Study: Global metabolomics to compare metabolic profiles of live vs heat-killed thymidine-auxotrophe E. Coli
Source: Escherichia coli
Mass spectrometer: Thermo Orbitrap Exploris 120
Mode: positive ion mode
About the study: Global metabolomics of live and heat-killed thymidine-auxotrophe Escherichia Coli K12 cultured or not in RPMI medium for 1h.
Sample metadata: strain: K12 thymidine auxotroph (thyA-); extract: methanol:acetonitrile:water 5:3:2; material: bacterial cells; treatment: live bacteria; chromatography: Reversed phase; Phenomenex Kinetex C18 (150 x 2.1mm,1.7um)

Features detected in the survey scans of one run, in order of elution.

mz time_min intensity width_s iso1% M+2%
182.980 4.24 7.8e4 6 - -
115.076 4.24 7.3e4 5 - -
284.267 4.24 6.5e4 7 - -
125.536 4.24 5.6e4 4 - -
206.938 4.24 4.9e4 17 - -
213.946 4.24 4.4e4 2 - -
101.060 4.24 3.5e4 4 - -
426.218 4.24 3.4e4 2 - -
119.029 4.24 2.2e5 4 - -
193.930 4.24 2.2e5 19 - -
142.967 4.24 5.4e4 11 - -
254.949 4.24 5.4e4 3 - -
114.961 4.24 5.1e4 8 - -
119.957 4.24 4.5e4 4 - -
113.029 4.24 4.3e4 4 - -
267.902 4.24 4.0e4 14 - -
87.505 4.24 3.9e4 3 - -
247.468 4.24 3.4e4 2 - -
448.291 4.24 3.4e4 2 - -
141.962 4.25 4.9e4 2 - -
171.993 4.25 1.1e6 3 - -
116.524 4.25 1.7e5 13 - -
117.982 4.25 6.8e4 7 - -
256.235 4.25 3.5e4 4 - -
120.026 4.26 8.8e4 3 - -
89.003 4.26 4.4e4 2 - -
339.860 4.26 4.3e4 17 - -
138.980 4.26 3.3e4 3 - -
119.536 4.26 9.6e5 3 - -
184.986 4.26 7.3e5 3 - -
83.038 4.26 8.9e4 5 - -
163.491 4.26 6.6e4 2 - -
92.522 4.26 6.3e4 3 - -
221.994 4.26 5.1e4 3 - -
153.127 4.26 3.7e4 5 - -
275.938 4.26 3.6e4 2 - -
81.521 4.27 6.4e5 5 - -
132.978 4.27 5.9e4 8 - -
154.986 4.27 5.2e4 2 - -
102.509 4.27 5.1e4 2 - -
174.128 4.27 4.3e4 6 - -
98.984 4.27 1.1e5 22 - -
269.211 4.27 5.7e4 9 - -
153.139 4.27 3.7e4 9 - -
159.971 4.27 3.5e4 4 - -
163.965 4.27 3.3e4 2 - -
154.992 4.28 1.2e5 5 - -
182.990 4.28 7.0e4 6 - -
141.983 4.28 6.7e4 3 - -
188.457 4.28 6.2e4 2 - -
104.031 4.28 6.2e4 2 - -
91.009 4.28 5.9e4 9 - -
154.994 4.28 5.3e4 2 - -
168.999 4.28 4.0e4 5 - -
167.107 4.28 3.9e4 2 - -
141.962 4.28 3.9e4 4 - -
247.468 4.28 3.8e4 2 - -
373.887 4.28 3.3e4 5 - -
158.003 4.28 4.4e5 9 - -
90.507 4.28 6.8e5 3 - -
185.985 4.28 8.5e4 3 - -
88.076 4.28 6.5e4 10 - -
313.929 4.28 4.8e4 2 - -
177.975 4.28 4.8e4 5 - -
329.918 4.28 3.9e4 3 - -
104.071 4.28 3.6e4 3 - -
113.060 4.29 5.2e4 9 - -
317.900 4.29 3.7e4 3 - -
83.039 4.29 3.5e4 6 - -
141.114 4.29 6.1e5 20 - -
249.939 4.29 4.7e4 2 - -
135.945 4.29 3.9e4 3 - -
156.991 4.30 3.2e5 5 - -
78.500 4.30 5.7e4 2 - -
87.506 4.30 4.7e4 4 - -
299.258 4.30 4.4e4 5 - -
90.507 4.31 6.4e5 3 - -
143.959 4.31 7.6e4 2 - -
158.965 4.31 7.0e4 2 - -
236.957 4.31 3.8e4 7 - -
125.536 4.31 3.7e4 5 - -
408.788 4.31 3.7e4 4 - -
119.536 4.31 9.9e5 2 - -
172.996 4.31 6.7e4 2 - -
82.022 4.31 6.7e4 2 - -
69.994 4.31 4.4e4 11 - -
170.981 4.31 4.2e4 4 - -
121.966 4.31 3.4e4 6 - -
200.988 4.31 3.2e4 5 - -
100.510 4.32 1.1e6 16 - -
91.505 4.32 2.5e5 15 - -
295.897 4.32 4.3e4 5 - -
167.977 4.32 3.3e4 4 - -
185.985 4.32 6.0e4 2 - -
249.939 4.32 4.8e4 4 - -
247.965 4.32 4.5e4 5 - -
89.011 4.33 8.9e4 1 - -
297.242 4.33 3.8e4 6 - -
97.101 4.33 3.8e4 2 - -
116.962 4.33 3.6e4 5 - -
121.534 4.33 3.6e4 6 - -
201.999 4.33 3.2e4 2 - -
119.536 4.33 8.9e5 6 - -
147.971 4.33 1.2e5 6 - -
165.994 4.33 4.4e4 11 - -
109.101 4.33 3.4e4 9 - -
175.480 4.33 3.3e4 2 - -
81.521 4.33 6.1e5 2 - -
184.986 4.33 5.3e5 5 - -
143.959 4.33 8.8e4 3 - -
156.976 4.33 5.7e4 6 - -
91.009 4.33 4.6e4 3 - -
163.940 4.33 3.9e4 8 - -
126.987 4.34 6.6e4 4 - -
141.983 4.34 6.4e4 6 - -
172.996 4.34 5.1e4 2 - -
154.987 4.34 5.0e4 2 - -
135.970 4.34 4.3e4 12 - -
116.071 4.34 3.6e4 4 - -
163.491 4.34 3.5e4 2 - -
79.997 4.34 3.4e4 7 - -
205.045 4.34 3.1e4 5 - -
100.014 4.34 1.8e5 9 - -
67.996 4.34 6.3e4 9 - -
120.026 4.34 4.0e4 12 - -
99.044 4.34 3.7e4 9 - -
113.071 4.34 3.2e4 5 - -
120.037 4.35 9.8e4 2 - -
336.803 4.35 5.5e4 10 - -
303.058 4.35 3.5e4 16 - -
105.520 4.35 9.4e4 4 - -
101.012 4.35 6.3e4 5 - -
182.990 4.35 5.5e4 9 - -
90.507 4.36 5.8e5 5 - -
153.091 4.36 4.3e4 8 - -
68.993 4.36 8.3e5 2 - -
133.975 4.36 7.2e4 4 - -
87.505 4.36 4.4e4 4 - -
185.989 4.36 3.6e4 4 - -
91.028 4.37 1.2e5 9 - -
161.970 4.37 8.9e4 17 - -
163.984 4.37 6.2e4 5 - -
172.996 4.37 3.6e4 3 - -
173.957 4.37 3.5e4 3 - -
182.980 4.37 5.2e4 4 - -
201.466 4.37 3.8e4 4 - -
220.443 4.37 3.7e4 5 - -
356.863 4.37 3.3e4 9 - -
98.016 4.37 1.5e5 10 - -
119.029 4.37 1.1e5 2 - -
185.985 4.37 7.9e4 1 - -
288.892 4.37 3.7e4 10 - -
125.096 4.37 3.6e4 26 - -
70.013 4.38 1.5e5 6 - -
69.495 4.38 4.6e4 4 - -
91.543 4.38 3.3e4 9 - -
120.037 4.38 7.0e4 1 - -
184.989 4.38 4.4e4 8 - -
281.876 4.38 4.4e4 9 - -
143.959 4.39 8.3e4 4 - -
166.991 4.39 4.0e4 5 - -
112.018 4.39 1.1e6 1 - -
118.528 4.39 1.0e6 5 - -
68.993 4.39 7.6e5 1 - -
156.991 4.39 2.4e5 2 - -
214.040 4.39 3.3e4 3 - -
133.975 4.40 5.8e4 9 - -
167.977 4.40 3.7e4 5 - -
83.039 4.40 3.5e4 4 - -
128.971 4.40 3.2e4 6 - -
199.988 4.40 6.2e5 4 - -
78.501 4.40 5.1e4 6 - -
68.993 4.41 6.9e5 3 - -
94.045 4.41 2.9e5 12 - -
120.037 4.41 6.7e4 1 - -
94.547 4.41 5.5e4 7 - -
330.916 4.41 3.7e4 2 - -
141.091 4.41 3.6e4 11 - -
125.536 4.41 3.4e4 7 - -
69.495 4.41 4.1e4 3 - -
99.015 4.41 4.0e4 4 - -
173.959 4.41 4.0e4 8 - -
199.001 4.41 3.4e4 13 - -
88.509 4.42 1.1e6 5 - -
184.986 4.42 5.0e5 2 - -
91.009 4.42 5.1e4 8 - -
160.966 4.42 4.2e4 2 - -
172.991 4.42 3.8e4 5 - -
112.018 4.42 1.0e6 3 - -
156.991 4.42 2.2e5 2 - -
185.985 4.42 7.1e4 3 - -
88.023 4.42 6.2e4 3 - -
202.011 4.42 4.5e4 2 - -
120.089 4.42 3.3e4 3 - -
99.081 4.42 3.1e4 7 - -
120.536 4.43 8.8e4 2 - -
88.004 4.43 3.3e4 3 - -
90.507 4.43 4.7e5 7 - -
97.969 4.43 5.1e4 4 - -
141.955 4.43 4.0e4 10 - -
218.982 4.44 4.5e4 6 - -
200.991 4.44 3.4e4 3 - -
109.023 4.45 7.4e5 4 - -
176.972 4.45 7.2e5 2 - -
184.986 4.45 4.8e5 5 - -
112.520 4.45 1.1e5 3 - -
119.536 4.45 7.0e5 4 - -
68.993 4.45 7.0e5 1 - -
115.964 4.45 2.3e5 7 - -
82.065 4.45 4.8e4 2 - -
120.037 4.46 1.0e5 7 - -
143.959 4.46 7.7e4 3 - -
103.050 4.46 3.6e4 13 - -
201.991 4.46 3.4e4 4 - -
132.978 4.46 3.4e4 13 - -
141.962 4.46 3.3e4 3 - -
156.991 4.46 1.7e5 2 - -
119.029 4.46 1.0e5 9 - -
172.996 4.46 3.2e4 7 - -
121.534 4.46 3.2e4 5 - -
112.018 4.46 8.9e5 3 - -
69.994 4.46 4.0e4 4 - -
186.956 4.47 9.7e5 5 - -
141.114 4.47 7.4e5 10 - -
110.522 4.47 1.0e6 14 - -
118.528 4.47 8.2e5 1 - -
68.993 4.47 7.1e5 3 - -
120.526 4.47 3.9e4 6 - -
69.495 4.47 3.4e4 4 - -
100.510 4.48 8.4e5 2 - -
78.500 4.48 4.7e4 2 - -
112.520 4.49 8.3e4 2 - -
101.012 4.49 8.2e4 2 - -
96.010 4.49 3.4e4 7 - -
118.528 4.49 7.7e5 2 - -
176.972 4.49 6.7e5 8 - -
99.015 4.49 4.2e4 3 - -
88.509 4.50 9.5e5 11 - -
81.521 4.50 6.6e5 7 - -
87.506 4.50 5.0e4 2 - -
303.904 4.50 3.9e4 14 - -
131.974 4.50 1.1e6 2 - -
185.985 4.50 6.0e4 8 - -
71.029 4.50 3.3e4 10 - -
119.536 4.51 7.3e5 2 - -
112.520 4.51 8.6e4 2 - -
89.011 4.51 7.9e4 15 - -
101.012 4.51 5.7e4 3 - -
92.504 4.51 3.7e4 5 - -
141.114 4.51 7.1e5 5 - -
91.025 4.51 3.6e4 6 - -
131.974 4.52 1.0e6 3 - -
156.991 4.52 1.5e5 5 - -
163.984 4.52 4.2e4 11 - -
118.528 4.53 8.8e5 3 - -
184.986 4.53 4.4e5 1 - -
102.034 4.53 6.0e5 3 - -
68.993 4.53 5.6e5 4 - -
100.014 4.53 1.5e5 5 - -
133.975 4.53 4.9e4 3 - -
81.521 4.55 6.6e5 8 - -
185.984 4.55 5.5e4 3 - -
202.078 4.55 1.1e6 4 - -
87.506 4.55 4.8e4 3 - -
121.966 4.55 3.2e4 3 - -
138.495 4.55 3.6e4 2 - -
119.536 4.56 6.8e5 4 - -
158.003 4.56 4.0e5 2 - -
161.970 4.56 6.7e4 2 - -
143.959 4.56 6.7e4 4 - -
101.012 4.56 6.3e4 2 - -
112.519 4.56 6.1e4 3 - -
115.964 4.57 2.0e5 4 - -
90.507 4.57 4.5e5 5 - -
82.022 4.57 5.3e4 12 - -
187.960 4.57 5.0e4 12 - -
95.086 4.57 3.2e4 4 - -
100.014 4.58 1.4e5 4 - -
114.022 4.58 3.9e4 10 - -
182.979 4.58 3.5e4 2 - -
184.986 4.58 4.8e5 13 - -
141.955 4.58 4.2e4 2 - -
179.991 4.58 3.1e4 12 - -
156.991 4.59 1.3e5 3 - -
101.012 4.59 6.3e4 1 - -
128.107 4.59 3.4e4 12 - -
175.480 4.59 3.3e4 11 - -
112.018 4.59 7.4e5 9 - -
90.507 4.59 3.8e5 2 - -
118.528 4.60 8.2e5 2 - -
119.536 4.60 6.5e5 2 - -
154.993 4.60 4.0e4 3 - -
202.078 4.60 1.0e6 2 - -
186.956 4.60 8.5e5 3 - -
68.994 4.60 5.4e5 2 - -
171.993 4.60 4.0e5 18 - -
296.860 4.60 3.4e4 10 - -
249.939 4.61 3.2e4 9 - -
143.959 4.61 8.1e4 3 - -
182.980 4.61 3.7e4 2 - -
118.528 4.62 6.2e5 2 - -
119.030 4.62 8.8e4 5 - -
87.505 4.62 3.6e4 4 - -
176.972 4.63 5.5e5 6 - -
119.536 4.64 6.3e5 3 - -
90.507 4.64 4.6e5 2 - -
156.991 4.64 1.3e5 2 - -
448.291 4.64 4.3e4 6 - -
78.500 4.64 3.3e4 6 - -
186.956 4.64 7.8e5 9 - -
161.970 4.64 8.3e4 7 - -
143.959 4.64 7.4e4 2 - -
118.528 4.65 7.1e5 5 - -
90.507 4.65 3.9e5 3 - -
78.500 4.65 3.9e4 8 - -
68.993 4.66 5.0e5 4 - -
92.504 4.66 3.9e4 6 - -
99.015 4.67 3.5e4 4 - -
100.014 4.67 1.4e5 11 - -
143.959 4.68 6.9e4 4 - -
101.012 4.68 5.3e4 4 - -
97.969 4.68 5.0e4 3 - -
112.520 4.68 4.9e4 4 - -
69.495 4.68 3.8e4 3 - -
87.505 4.68 3.5e4 6 - -
202.078 4.69 1.0e6 5 - -
141.114 4.69 6.5e5 4 - -
68.993 4.69 4.4e5 2 - -
156.991 4.69 1.0e5 7 - -
100.510 4.70 8.3e5 3 - -
90.507 4.70 4.1e5 2 - -
182.981 4.70 3.5e4 3 - -
70.013 4.71 1.9e5 15 - -
115.964 4.71 1.3e5 4 - -
101.012 4.71 6.6e4 2 - -
119.014 4.71 3.3e4 6 - -
141.114 4.72 6.9e5 1 - -
105.520 4.72 7.8e4 14 - -
161.970 4.72 6.7e4 2 - -
202.011 4.72 3.3e4 2 - -
119.536 4.72 5.2e5 2 - -
88.004 4.72 4.2e4 4 - -
68.993 4.73 4.3e5 2 - -
91.543 4.73 3.6e4 5 - -
141.114 4.73 7.4e5 4 - -
163.984 4.74 3.2e4 15 - -
112.520 4.75 4.5e4 3 - -
118.528 4.75 6.2e5 2 - -
161.970 4.76 7.2e4 3 - -
119.536 4.76 5.0e5 3 - -
78.999 4.76 5.7e4 17 - -
68.993 4.77 4.8e5 4 - -
87.506 4.77 3.6e4 5 - -
182.990 4.77 3.6e4 14 - -
100.510 4.78 7.4e5 1 - -
118.528 4.78 5.9e5 2 - -
90.507 4.78 4.0e5 4 - -
158.003 4.78 3.0e5 2 7 -
115.964 4.78 1.3e5 2 - -
186.956 4.78 6.9e5 3 - -
184.986 4.78 3.9e5 2 - -
119.536 4.78 5.1e5 2 - -
79.997 4.78 3.7e4 3 - -
119.029 4.79 6.4e4 3 - -
100.510 4.79 8.1e5 6 - -
141.114 4.79 7.0e5 2 - -
195.993 4.80 3.0e5 18 - -
143.959 4.80 7.9e4 6 - -
112.519 4.80 5.1e4 3 - -
186.956 4.80 6.9e5 2 - -
90.507 4.80 3.3e5 1 - -
119.029 4.80 7.8e4 2 - -
161.970 4.80 6.6e4 4 - -
78.500 4.80 4.0e4 2 - -
175.480 4.81 3.9e4 4 - -
74.060 4.81 3.6e4 9 - -
181.996 4.81 8.8e4 12 20 -
81.521 4.82 6.9e5 11 - -
119.536 4.82 4.7e5 1 - -
68.993 4.82 4.4e5 4 - -
112.520 4.82 5.0e4 4 - -
88.509 4.83 6.5e5 4 - -
90.507 4.83 3.6e5 3 - -
156.991 4.83 9.3e4 3 - -
185.985 4.83 4.1e4 12 - -
101.012 4.83 5.3e4 3 - -
87.506 4.83 3.7e4 4 - -
118.528 4.84 4.9e5 2 - -
95.086 4.84 3.3e4 3 - -
141.114 4.84 7.3e5 2 - -
100.510 4.84 6.7e5 2 - -
119.536 4.85 4.7e5 3 - -
184.986 4.85 4.3e5 7 - -
100.014 4.85 1.1e5 4 - -
120.037 4.85 5.5e4 2 - -
98.509 4.85 8.5e4 1 - -
101.012 4.85 6.3e4 3 - -
143.959 4.86 6.8e4 5 - -
161.969 4.86 6.7e4 1 - -
97.515 4.86 1.1e6 4 - -
